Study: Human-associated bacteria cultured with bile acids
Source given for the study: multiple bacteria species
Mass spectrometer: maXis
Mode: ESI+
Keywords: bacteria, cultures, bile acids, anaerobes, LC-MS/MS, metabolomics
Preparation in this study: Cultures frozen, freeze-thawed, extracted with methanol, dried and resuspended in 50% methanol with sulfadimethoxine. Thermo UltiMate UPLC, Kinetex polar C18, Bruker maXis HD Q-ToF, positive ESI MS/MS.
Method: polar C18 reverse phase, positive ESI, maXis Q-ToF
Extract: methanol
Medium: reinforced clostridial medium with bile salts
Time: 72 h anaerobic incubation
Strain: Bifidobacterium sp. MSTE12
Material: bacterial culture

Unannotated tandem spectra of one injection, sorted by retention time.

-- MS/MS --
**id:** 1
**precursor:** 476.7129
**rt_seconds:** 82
m/z | Intensity
:-: | :-:
86.098 | 79.8
87.056 | 21.0
116.068 | 14.6
129.101 | 29.1
143.118 | 39.9
148.059 | 20.4
150.090 | 14.6
152.055 | 18.0
157.133 | 100.0
173.058 | 21.5
177.087 | 40.1
185.129 | 19.5
185.162 | 31.6
212.130 | 19.3
216.135 | 14.7
226.125 | 16.1
235.103 | 19.8
245.079 | 20.4
249.130 | 17.4
256.131 | 27.2
262.103 | 29.9
263.173 | 20.0
291.172 | 14.9
295.172 | 19.7
296.108 | 14.6
306.132 | 15.9
370.189 | 17.4
377.186 | 16.4
388.678 | 19.3
390.202 | 22.7
395.189 | 14.7
396.193 | 15.3
426.220 | 18.5
442.217 | 17.6
462.242 | 20.2
474.261 | 16.8

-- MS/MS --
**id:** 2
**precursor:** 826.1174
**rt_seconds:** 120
m/z | Intensity
:-: | :-:
188.071 | 38.0
205.098 | 13.1
622.029 | 100.0
623.029 | 12.2

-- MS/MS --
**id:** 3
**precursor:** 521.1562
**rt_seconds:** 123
m/z | Intensity
:-: | :-:
86.096 | 12.0
102.057 | 13.2
120.082 | 11.7
142.072 | 8.9
143.117 | 19.1
146.028 | 100.0
148.061 | 13.9
152.076 | 11.2
170.061 | 11.7
174.023 | 12.3
187.142 | 11.3
188.072 | 17.6
194.114 | 15.3
195.120 | 11.0
205.104 | 10.9
212.130 | 27.2
217.061 | 31.0
218.064 | 11.0
230.139 | 58.8
231.095 | 11.8
231.147 | 11.5
241.077 | 10.3
242.090 | 13.8
244.129 | 24.5
244.167 | 10.4
245.060 | 33.6
245.131 | 12.4
249.155 | 12.3
259.091 | 25.7
261.160 | 12.0
262.159 | 10.9
291.171 | 15.3
341.204 | 10.6
395.680 | 9.8
435.219 | 22.1
465.235 | 17.2

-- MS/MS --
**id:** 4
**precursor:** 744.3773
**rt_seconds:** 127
m/z | Intensity
:-: | :-:
129.109 | 17.0
130.107 | 12.0
138.086 | 15.1
157.061 | 23.7
169.140 | 13.4
189.071 | 17.7
215.144 | 21.3
217.843 | 13.9
237.127 | 12.0
251.103 | 13.9
317.148 | 12.5
331.164 | 15.3
333.167 | 12.7
370.183 | 12.7
414.207 | 11.5
414.694 | 12.7
430.218 | 19.9
446.204 | 23.5
446.677 | 14.9
458.200 | 23.3
475.164 | 13.2
476.213 | 47.0
511.961 | 12.7
558.018 | 13.2
586.668 | 14.1
622.027 | 37.2
660.330 | 64.7
672.334 | 11.7
672.379 | 13.4
673.349 | 15.1
690.340 | 100.0
691.350 | 12.2
698.238 | 13.0
708.360 | 14.4
726.354 | 16.8
744.384 | 46.5

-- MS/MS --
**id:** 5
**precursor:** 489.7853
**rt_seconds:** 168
m/z | Intensity
:-: | :-:
86.098 | 17.4
110.073 | 4.7
115.088 | 8.2
116.070 | 5.5
120.082 | 8.5
173.128 | 56.0
174.133 | 5.0
183.146 | 5.1
198.127 | 4.9
201.127 | 8.0
211.141 | 4.4
213.128 | 4.0
226.084 | 4.2
226.117 | 35.7
229.155 | 100.0
230.158 | 11.5
245.121 | 6.7
263.145 | 6.1
295.135 | 4.1
312.167 | 5.0
323.136 | 8.6
326.208 | 56.5
327.212 | 11.4
340.162 | 70.0
341.163 | 6.9
357.180 | 4.1
409.224 | 5.2
425.249 | 11.0
426.249 | 6.8
437.220 | 4.4
453.247 | 39.4
454.249 | 6.1

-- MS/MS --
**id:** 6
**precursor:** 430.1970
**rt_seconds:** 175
m/z | Intensity
:-: | :-:
84.043 | 8.6
86.097 | 12.8
138.889 | 4.6
261.128 | 8.9
270.132 | 4.9
287.160 | 11.1
296.123 | 6.2
310.158 | 20.4
316.143 | 12.8
317.135 | 7.0
330.138 | 13.1
341.651 | 4.6
371.658 | 10.1
380.663 | 100.0
381.167 | 44.9
405.189 | 4.8
407.191 | 5.6
407.697 | 4.2
421.200 | 5.4
423.191 | 6.7
424.201 | 8.4
428.233 | 4.1
430.194 | 46.0

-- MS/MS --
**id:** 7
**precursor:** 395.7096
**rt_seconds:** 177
m/z | Intensity
:-: | :-:
86.097 | 26.9
119.050 | 16.4
120.080 | 40.2
121.083 | 25.7
127.086 | 33.1
136.078 | 100.0
140.070 | 11.9
145.099 | 10.9
146.063 | 9.6
147.044 | 11.1
155.080 | 73.1
201.140 | 15.2
212.140 | 10.1
217.131 | 68.6
218.137 | 24.4
229.154 | 93.6
233.130 | 38.8
234.140 | 19.7
240.134 | 10.5
244.172 | 10.1
245.132 | 60.1
246.132 | 11.1
259.134 | 12.1
261.125 | 70.2
271.094 | 10.1
272.131 | 11.3
274.153 | 10.3
283.127 | 10.7
290.150 | 33.9
318.137 | 20.3
336.240 | 11.7
342.186 | 21.8
348.658 | 10.9
356.124 | 9.4
372.207 | 10.9
390.183 | 24.8

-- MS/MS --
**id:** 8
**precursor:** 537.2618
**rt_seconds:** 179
m/z | Intensity
:-: | :-:
86.064 | 36.3
86.095 | 58.8
136.076 | 100.0
150.091 | 59.9
162.069 | 40.1
173.128 | 54.4
181.102 | 67.0
187.089 | 38.5
198.113 | 92.3
204.074 | 31.3
216.131 | 55.5
217.118 | 42.8
239.019 | 33.0
244.128 | 35.7
258.947 | 29.1
280.165 | 39.6
282.120 | 37.4
296.127 | 33.0
296.199 | 33.0
313.156 | 81.3
327.175 | 30.2
336.177 | 30.8
341.144 | 31.9
351.698 | 29.1
360.676 | 31.9
361.178 | 75.8
374.190 | 30.2
389.168 | 32.4
421.769 | 36.3
438.194 | 35.2
461.719 | 50.0
469.710 | 29.7
484.202 | 41.7
495.239 | 40.1
495.747 | 69.2
519.244 | 39.0

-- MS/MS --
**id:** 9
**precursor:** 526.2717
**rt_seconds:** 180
m/z | Intensity
:-: | :-:
86.097 | 10.6
120.078 | 6.9
155.081 | 12.8
169.134 | 9.0
182.117 | 9.4
183.149 | 15.0
201.123 | 5.5
216.126 | 12.7
217.136 | 21.5
229.154 | 100.0
230.163 | 17.1
245.128 | 14.3
246.125 | 4.6
273.121 | 5.8
280.116 | 11.4
286.180 | 7.8
287.097 | 6.1
302.150 | 11.0
303.156 | 6.6
313.155 | 11.9
325.151 | 12.4
341.151 | 25.9
342.158 | 6.2
343.162 | 35.3
361.174 | 18.0
371.156 | 20.7
371.211 | 6.1
372.169 | 4.9
379.186 | 9.4
383.231 | 22.2
389.164 | 6.2
399.202 | 34.1
400.207 | 6.5
426.205 | 7.0
438.206 | 11.7
454.757 | 5.4

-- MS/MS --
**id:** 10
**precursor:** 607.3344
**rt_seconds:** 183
m/z | Intensity
:-: | :-:
86.097 | 11.5
133.062 | 7.5
136.076 | 13.5
155.082 | 7.3
183.152 | 6.9
185.165 | 15.8
213.090 | 13.7
213.162 | 18.6
217.133 | 9.0
230.114 | 100.0
231.119 | 18.0
245.126 | 8.9
252.135 | 10.4
261.124 | 5.5
337.224 | 32.5
338.227 | 6.3
365.220 | 18.9
408.191 | 5.8
592.349 | 4.6
594.321 | 10.4

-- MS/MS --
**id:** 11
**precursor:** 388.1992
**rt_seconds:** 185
m/z | Intensity
:-: | :-:
86.098 | 12.2
98.062 | 12.0
120.081 | 46.9
166.088 | 16.1
171.148 | 100.0
197.131 | 26.2
199.143 | 14.8
296.152 | 14.2
297.141 | 27.4
305.160 | 12.8
320.147 | 21.7
334.106 | 12.3
337.656 | 15.2
342.175 | 11.9
346.168 | 12.6
346.675 | 24.4
347.178 | 15.3
360.172 | 18.2
360.664 | 20.5
361.174 | 16.6
361.664 | 26.3
367.166 | 12.7
368.673 | 71.4
369.171 | 14.0
369.671 | 18.6
375.668 | 13.5
378.142 | 12.9
384.665 | 29.0

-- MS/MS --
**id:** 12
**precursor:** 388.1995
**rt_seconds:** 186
m/z | Intensity
:-: | :-:
120.080 | 36.5
166.089 | 17.4
171.149 | 100.0
177.103 | 15.4
197.128 | 16.5
199.139 | 17.4
208.111 | 12.2
217.139 | 12.9
288.136 | 11.7
289.138 | 11.0
297.146 | 22.4
311.135 | 12.8
320.149 | 47.6
346.174 | 17.8
346.675 | 23.7
351.157 | 18.6
360.671 | 12.1
361.666 | 26.3
368.671 | 95.5
369.170 | 18.5
370.184 | 16.1
375.654 | 11.2
380.088 | 15.0
384.668 | 37.5
385.160 | 17.8
386.171 | 13.5

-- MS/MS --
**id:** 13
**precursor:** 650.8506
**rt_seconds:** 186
m/z | Intensity
:-: | :-:
86.095 | 4.3
120.082 | 5.4
129.104 | 4.3
133.059 | 6.5
136.076 | 4.8
155.080 | 6.7
173.129 | 12.1
183.149 | 8.4
201.123 | 26.7
211.147 | 5.2
213.088 | 12.8
217.135 | 7.3
230.114 | 100.0
231.117 | 14.9
235.143 | 5.6
244.128 | 7.9
245.128 | 5.6
252.134 | 4.1
300.193 | 30.2
301.195 | 5.4
337.225 | 15.4
338.223 | 5.9
365.219 | 18.6
399.198 | 9.9
581.338 | 4.1
594.326 | 13.7
609.350 | 8.5
610.342 | 7.9

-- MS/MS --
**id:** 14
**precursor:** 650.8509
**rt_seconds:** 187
m/z | Intensity
:-: | :-:
120.081 | 4.2
136.077 | 7.3
173.128 | 13.6
201.124 | 31.4
202.127 | 4.7
213.086 | 10.3
230.114 | 100.0
231.118 | 8.5
245.130 | 5.4
300.192 | 20.8
337.223 | 16.4
365.217 | 16.1
366.223 | 6.6
581.347 | 5.5
594.318 | 11.4
595.327 | 6.5
609.339 | 13.5

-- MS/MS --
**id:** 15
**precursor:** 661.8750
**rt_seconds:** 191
m/z | Intensity
:-: | :-:
86.061 | 8.2
86.097 | 9.3
120.082 | 12.4
129.104 | 16.3
171.116 | 13.0
173.125 | 9.4
199.106 | 10.7
202.129 | 11.1
208.070 | 8.9
210.089 | 9.2
213.087 | 23.4
227.106 | 9.4
230.111 | 10.7
240.171 | 10.5
243.125 | 9.3
245.115 | 100.0
246.121 | 15.8
258.153 | 15.4
295.140 | 8.2
298.179 | 12.7
314.184 | 10.0
317.147 | 10.0
341.181 | 9.0
355.159 | 10.4
369.244 | 8.2
375.246 | 9.9
385.219 | 8.2
397.246 | 28.2
437.206 | 11.5
496.312 | 8.4
497.317 | 9.2
583.332 | 25.0
585.303 | 9.7
593.381 | 10.4
599.321 | 10.3
601.967 | 9.9

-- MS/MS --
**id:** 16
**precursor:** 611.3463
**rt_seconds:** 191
m/z | Intensity
:-: | :-:
86.096 | 9.7
101.074 | 6.8
116.037 | 4.5
116.071 | 4.4
120.082 | 10.0
121.090 | 4.8
169.135 | 7.4
183.076 | 5.9
183.154 | 10.2
197.129 | 9.8
212.105 | 4.5
227.110 | 4.8
229.150 | 5.9
230.110 | 4.3
242.149 | 5.7
245.114 | 100.0
246.117 | 8.9
286.180 | 4.6
295.215 | 5.2
296.200 | 10.4
327.164 | 6.8
342.187 | 7.1
355.162 | 7.9
395.270 | 8.6
448.205 | 4.8
455.265 | 7.7
499.799 | 4.5
519.180 | 5.8
530.105 | 4.3
549.283 | 5.3
555.330 | 4.7
563.938 | 4.5
564.796 | 4.8
583.328 | 17.3
584.315 | 8.5
609.340 | 4.3

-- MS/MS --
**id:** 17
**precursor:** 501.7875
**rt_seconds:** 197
m/z | Intensity
:-: | :-:
86.098 | 26.5
102.054 | 11.5
120.082 | 26.2
128.020 | 12.9
136.076 | 34.4
143.120 | 17.9
155.082 | 25.0
157.136 | 16.5
183.144 | 30.1
185.165 | 37.9
197.172 | 14.1
213.160 | 67.8
217.131 | 41.8
219.105 | 12.4
229.156 | 100.0
230.157 | 22.0
231.165 | 26.2
245.130 | 27.0
254.136 | 15.5
269.152 | 12.9
270.159 | 12.9
287.170 | 13.6
323.213 | 11.5
331.201 | 13.8
343.191 | 16.2
355.271 | 12.4
371.207 | 14.3
378.095 | 11.5
381.189 | 11.5
383.230 | 75.4
398.710 | 11.9
399.190 | 22.4
408.184 | 20.8
417.873 | 12.4
437.163 | 11.9
461.096 | 13.1

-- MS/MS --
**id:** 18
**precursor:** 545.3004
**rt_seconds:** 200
m/z | Intensity
:-: | :-:
86.097 | 8.6
110.070 | 15.2
129.105 | 8.6
130.053 | 8.9
155.084 | 25.4
173.129 | 52.1
184.896 | 12.1
194.106 | 9.1
201.124 | 83.9
202.123 | 13.7
211.109 | 25.7
217.135 | 15.2
229.154 | 100.0
230.161 | 23.4
233.124 | 13.0
235.138 | 10.7
243.112 | 17.0
244.097 | 11.6
254.939 | 10.0
259.120 | 13.6
261.125 | 11.6
279.151 | 8.6
286.172 | 43.4
295.154 | 9.1
300.197 | 26.6
337.231 | 8.6
342.192 | 12.1
343.188 | 9.1
348.119 | 8.6
383.230 | 20.5
384.231 | 9.8
408.187 | 23.2
414.699 | 13.9
454.216 | 9.6
463.271 | 9.6
500.152 | 8.8

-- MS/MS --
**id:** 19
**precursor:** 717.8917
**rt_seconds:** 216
m/z | Intensity
:-: | :-:
86.095 | 18.4
101.071 | 14.9
120.083 | 13.9
129.067 | 16.1
129.103 | 35.6
143.075 | 15.5
155.122 | 12.1
169.136 | 15.1
200.142 | 24.7
209.104 | 12.1
229.152 | 13.9
245.115 | 100.0
246.118 | 14.9
279.146 | 11.7
284.154 | 12.3
286.177 | 14.1
299.164 | 18.4
381.215 | 49.1
409.209 | 30.7
410.204 | 15.7
455.267 | 16.0
456.270 | 11.5
475.765 | 11.9
496.592 | 11.5
508.281 | 41.7
555.319 | 12.1
583.328 | 55.4
584.337 | 11.9
601.841 | 13.7
605.178 | 12.1
608.344 | 15.7
613.328 | 18.0
650.354 | 11.9
652.327 | 12.7
658.323 | 11.5
682.407 | 16.8

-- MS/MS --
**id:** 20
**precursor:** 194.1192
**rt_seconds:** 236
m/z | Intensity
:-: | :-:
98.066 | 7.0
107.048 | 48.8
108.051 | 7.2
111.986 | 8.1
123.964 | 7.4
131.037 | 5.4
135.044 | 100.0
136.052 | 5.4
138.053 | 4.3
141.141 | 6.5
141.972 | 5.6
174.984 | 6.1
182.136 | 8.8
192.102 | 4.3
194.120 | 19.6

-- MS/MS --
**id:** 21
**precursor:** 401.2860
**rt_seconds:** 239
m/z | Intensity
:-: | :-:
97.067 | 11.4
98.988 | 9.8
115.959 | 9.0
144.992 | 6.5
153.007 | 8.2
164.921 | 7.3
187.033 | 9.2
187.147 | 7.8
194.942 | 12.7
205.128 | 9.6
212.919 | 10.0
217.066 | 6.5
218.041 | 7.3
232.050 | 7.6
248.951 | 10.6
262.112 | 8.4
264.884 | 5.7
266.179 | 5.5
276.906 | 6.1
284.925 | 10.6
286.192 | 6.1
290.970 | 5.7
318.956 | 8.8
336.913 | 8.0
344.125 | 8.0
344.959 | 6.5
373.960 | 7.1
380.877 | 9.6
397.228 | 5.1
399.300 | 4.9
401.290 | 100.0

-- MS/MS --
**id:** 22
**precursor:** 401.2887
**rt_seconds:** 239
m/z | Intensity
:-: | :-:
91.041 | 7.1
98.986 | 6.0
110.072 | 6.0
115.957 | 5.9
124.015 | 5.0
149.985 | 4.9
156.939 | 3.8
158.945 | 7.0
159.080 | 11.2
168.904 | 6.4
169.021 | 4.5
176.910 | 3.2
186.901 | 3.1
188.917 | 6.2
209.030 | 4.8
215.078 | 5.0
216.107 | 3.8
230.949 | 5.2
232.967 | 5.0
248.034 | 3.9
248.921 | 11.1
248.965 | 5.7
250.953 | 7.6
261.024 | 4.5
266.219 | 2.9
268.833 | 4.9
286.181 | 3.9
336.836 | 4.8
337.169 | 2.8
337.915 | 3.4
346.907 | 4.8
356.076 | 5.9
385.173 | 3.9
399.302 | 7.0
399.340 | 13.0
401.289 | 100.0

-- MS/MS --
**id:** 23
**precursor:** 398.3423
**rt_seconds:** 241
m/z | Intensity
:-: | :-:
121.045 | 5.1
131.001 | 10.0
133.974 | 6.7
151.987 | 6.4
158.904 | 6.4
178.936 | 4.6
194.932 | 7.8
220.942 | 5.2
252.937 | 3.0
261.117 | 5.8
287.946 | 4.3
289.955 | 3.7
293.901 | 6.4
297.021 | 4.8
310.896 | 4.0
328.839 | 5.4
337.282 | 5.7
352.971 | 3.7
374.033 | 8.5
390.929 | 4.5
394.873 | 4.8
396.194 | 6.6
398.343 | 100.0

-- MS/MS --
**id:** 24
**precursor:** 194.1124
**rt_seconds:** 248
m/z | Intensity
:-: | :-:
77.040 | 5.8
83.927 | 6.4
92.059 | 11.2
92.113 | 4.1
98.059 | 10.6
107.051 | 66.3
114.916 | 4.8
128.962 | 4.1
134.957 | 6.3
135.043 | 100.0
135.093 | 10.6
136.933 | 5.1
137.091 | 5.0
150.066 | 4.8
154.942 | 4.1
170.963 | 10.4

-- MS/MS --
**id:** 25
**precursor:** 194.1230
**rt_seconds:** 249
m/z | Intensity
:-: | :-:
102.946 | 7.4
107.049 | 45.2
110.026 | 8.2
116.999 | 8.6
130.088 | 9.5
134.067 | 6.7
135.044 | 100.0
136.049 | 25.2
137.858 | 4.2
147.094 | 8.2
166.911 | 8.4
170.912 | 9.2

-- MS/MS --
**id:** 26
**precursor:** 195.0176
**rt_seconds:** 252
m/z | Intensity
:-: | :-:
84.963 | 13.0
85.077 | 8.1
96.044 | 10.2
98.056 | 10.0
100.937 | 7.2
101.952 | 4.6
107.052 | 42.1
108.053 | 21.1
112.922 | 7.4
118.946 | 5.8
135.044 | 100.0
135.106 | 13.4
138.069 | 10.9
141.135 | 8.8
157.009 | 9.3
169.053 | 9.5

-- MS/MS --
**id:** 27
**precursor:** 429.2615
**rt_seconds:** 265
m/z | Intensity
:-: | :-:
82.024 | 8.7
84.080 | 7.4
123.011 | 8.1
168.864 | 8.9
171.075 | 7.6
172.075 | 9.1
180.922 | 7.8
188.923 | 5.1
196.952 | 5.7
197.884 | 8.5
209.129 | 8.1
217.035 | 8.1
217.156 | 12.3
233.186 | 15.7
238.854 | 5.7
252.974 | 5.9
286.969 | 9.3
287.203 | 7.2
297.104 | 11.0
299.978 | 10.8
306.982 | 5.7
325.051 | 10.2
330.119 | 7.4
337.846 | 7.8
344.909 | 6.8
351.399 | 8.9
361.068 | 9.7
397.218 | 6.1
408.184 | 8.5
413.983 | 6.6
429.262 | 100.0

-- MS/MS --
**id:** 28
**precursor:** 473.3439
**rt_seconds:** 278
m/z | Intensity
:-: | :-:
76.971 | 7.1
99.986 | 7.5
105.999 | 11.1
145.047 | 5.3
203.937 | 5.5
204.954 | 6.9
206.971 | 6.1
237.066 | 12.1
246.923 | 7.3
249.104 | 8.3
263.916 | 7.7
266.937 | 8.9
274.850 | 7.9
290.914 | 7.7
292.914 | 10.1
300.011 | 8.1
322.885 | 8.5
324.133 | 6.7
335.012 | 6.3
342.967 | 5.7
347.912 | 4.0
350.897 | 4.8
366.827 | 5.5
366.849 | 5.7
368.918 | 13.7
369.863 | 5.1
369.943 | 4.2
372.909 | 11.1
391.404 | 5.3
408.873 | 6.3
409.710 | 7.5
445.158 | 11.9
466.413 | 7.3
473.347 | 100.0

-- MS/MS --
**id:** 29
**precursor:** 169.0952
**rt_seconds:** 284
m/z | Intensity
:-: | :-:
80.059 | 6.5
83.047 | 6.7
83.977 | 11.2
84.961 | 100.0
98.056 | 7.1
98.974 | 6.9
102.970 | 8.4
120.982 | 5.4
121.084 | 17.1
126.026 | 11.4
141.104 | 9.7
143.999 | 8.4
150.975 | 8.9
153.069 | 4.5
155.079 | 5.8
167.080 | 7.3

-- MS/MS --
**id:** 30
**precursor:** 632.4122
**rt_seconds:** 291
m/z | Intensity
:-: | :-:
337.254 | 4.4
355.264 | 100.0
356.267 | 28.6
373.274 | 22.1
374.275 | 7.0
431.277 | 6.0
447.242 | 14.3
465.252 | 26.4
466.256 | 6.2
483.265 | 7.3

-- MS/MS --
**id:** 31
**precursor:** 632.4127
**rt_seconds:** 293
m/z | Intensity
:-: | :-:
355.264 | 100.0
356.267 | 25.7
357.269 | 4.4
373.272 | 20.1
374.277 | 5.9
431.278 | 10.8
447.242 | 16.6
448.246 | 4.9
465.253 | 24.3
466.253 | 6.7
483.266 | 5.1

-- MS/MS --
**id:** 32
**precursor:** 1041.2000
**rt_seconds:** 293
m/z | Intensity
:-: | :-:
355.262 | 44.6
356.265 | 14.7
373.275 | 77.2
374.277 | 22.0
375.277 | 6.2
391.284 | 6.3
614.396 | 5.1
614.907 | 4.8
623.406 | 19.9
623.910 | 14.2
624.408 | 7.6
632.411 | 100.0
632.914 | 97.1
633.416 | 45.0
633.922 | 7.8
634.408 | 4.8
799.571 | 5.7
817.578 | 24.6
818.584 | 15.4
819.589 | 6.6
837.058 | 4.6
837.546 | 6.9
855.532 | 82.7
856.534 | 43.8
857.535 | 11.7

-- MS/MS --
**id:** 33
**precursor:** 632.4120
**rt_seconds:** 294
m/z | Intensity
:-: | :-:
337.252 | 5.6
355.264 | 100.0
356.269 | 28.1
357.267 | 4.6
373.275 | 18.2
431.278 | 11.9
447.239 | 9.9
465.251 | 18.4
483.263 | 5.8

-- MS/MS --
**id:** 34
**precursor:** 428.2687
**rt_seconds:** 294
m/z | Intensity
:-: | :-:
245.153 | 5.8
355.263 | 100.0
356.268 | 28.0
357.269 | 5.5
373.271 | 5.2

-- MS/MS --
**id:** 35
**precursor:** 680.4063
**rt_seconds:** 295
m/z | Intensity
:-: | :-:
148.118 | 4.5
190.114 | 5.1
219.182 | 5.3
355.263 | 100.0
356.267 | 41.9
373.274 | 25.7
374.282 | 10.6
401.266 | 6.8
410.409 | 5.2
417.062 | 5.1
419.759 | 4.3
428.273 | 13.0
428.772 | 4.8
431.269 | 4.6
437.276 | 5.1
447.244 | 20.6
456.751 | 5.4
463.176 | 6.6
465.245 | 18.5
466.268 | 9.6
483.269 | 6.6
523.153 | 5.3
566.189 | 5.3
569.202 | 5.7
607.181 | 6.1
623.407 | 5.1
623.905 | 11.8
624.421 | 7.6
632.922 | 6.7
633.413 | 4.6
634.385 | 4.6
642.794 | 5.7
651.890 | 16.6
652.524 | 4.7
659.240 | 4.5
677.288 | 4.7

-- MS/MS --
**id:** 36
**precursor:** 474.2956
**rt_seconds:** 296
m/z | Intensity
:-: | :-:
110.074 | 5.3
161.133 | 5.6
211.098 | 4.1
355.265 | 93.2
356.266 | 19.3
361.675 | 4.4
405.226 | 5.7
410.262 | 4.2
417.244 | 4.7
419.238 | 8.2
429.201 | 4.5
431.276 | 100.0
432.280 | 28.1
435.248 | 10.6
437.250 | 9.7
439.067 | 4.7
447.241 | 53.4
448.238 | 15.8
449.285 | 7.8
454.256 | 5.9
456.737 | 4.1
465.253 | 71.8
466.255 | 17.1
466.296 | 5.6
467.254 | 6.1

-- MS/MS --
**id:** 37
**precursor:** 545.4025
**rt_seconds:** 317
m/z | Intensity
:-: | :-:
84.959 | 4.2
128.953 | 8.9
149.008 | 4.7
150.025 | 5.6
162.917 | 5.1
164.914 | 5.5
180.899 | 3.8
238.947 | 6.3
240.916 | 3.5
270.996 | 6.0
273.992 | 4.6
291.007 | 5.8
294.047 | 3.0
324.872 | 4.8
342.945 | 5.6
347.024 | 4.4
360.991 | 5.4
395.663 | 8.2
408.855 | 3.8
411.813 | 5.6
413.291 | 6.2
423.287 | 3.0
429.056 | 6.8
440.806 | 5.0
474.251 | 5.6
477.187 | 8.3
479.269 | 4.2
489.958 | 3.2
505.281 | 3.9
542.143 | 4.6
545.402 | 100.0

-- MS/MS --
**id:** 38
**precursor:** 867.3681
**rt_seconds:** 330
m/z | Intensity
:-: | :-:
90.978 | 9.0
247.081 | 6.7
248.006 | 8.0
266.874 | 4.8
268.118 | 8.4
420.928 | 7.4
422.358 | 7.3
431.158 | 9.2
434.902 | 8.0
437.190 | 14.5
453.163 | 100.0
454.179 | 18.5
455.170 | 17.9
456.189 | 5.5
460.729 | 7.3
471.233 | 8.4
494.833 | 10.7
505.780 | 9.2
522.824 | 5.5
528.783 | 4.6
540.839 | 5.2
562.868 | 6.9
572.052 | 6.3
588.774 | 6.9
609.322 | 7.6
625.157 | 7.4
670.308 | 4.6
673.027 | 7.1
681.327 | 8.4
702.915 | 6.7
710.761 | 7.1
717.206 | 5.5
764.559 | 5.3
765.583 | 5.9
844.333 | 7.6
863.430 | 8.4

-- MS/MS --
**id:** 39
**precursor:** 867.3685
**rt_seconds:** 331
m/z | Intensity
:-: | :-:
148.081 | 4.5
437.185 | 4.5
453.170 | 100.0
454.173 | 33.3
455.170 | 14.7
666.716 | 4.5
864.999 | 4.4

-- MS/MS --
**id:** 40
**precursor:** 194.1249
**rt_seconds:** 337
m/z | Intensity
:-: | :-:
77.039 | 17.4
80.048 | 7.4
84.958 | 7.4
95.064 | 5.5
97.994 | 16.6
99.094 | 11.7
99.987 | 7.4
107.051 | 43.0
108.053 | 7.6
113.939 | 6.8
124.049 | 8.4
133.972 | 9.8
135.044 | 100.0
136.049 | 18.7
137.041 | 5.9
149.957 | 10.7
191.124 | 6.1
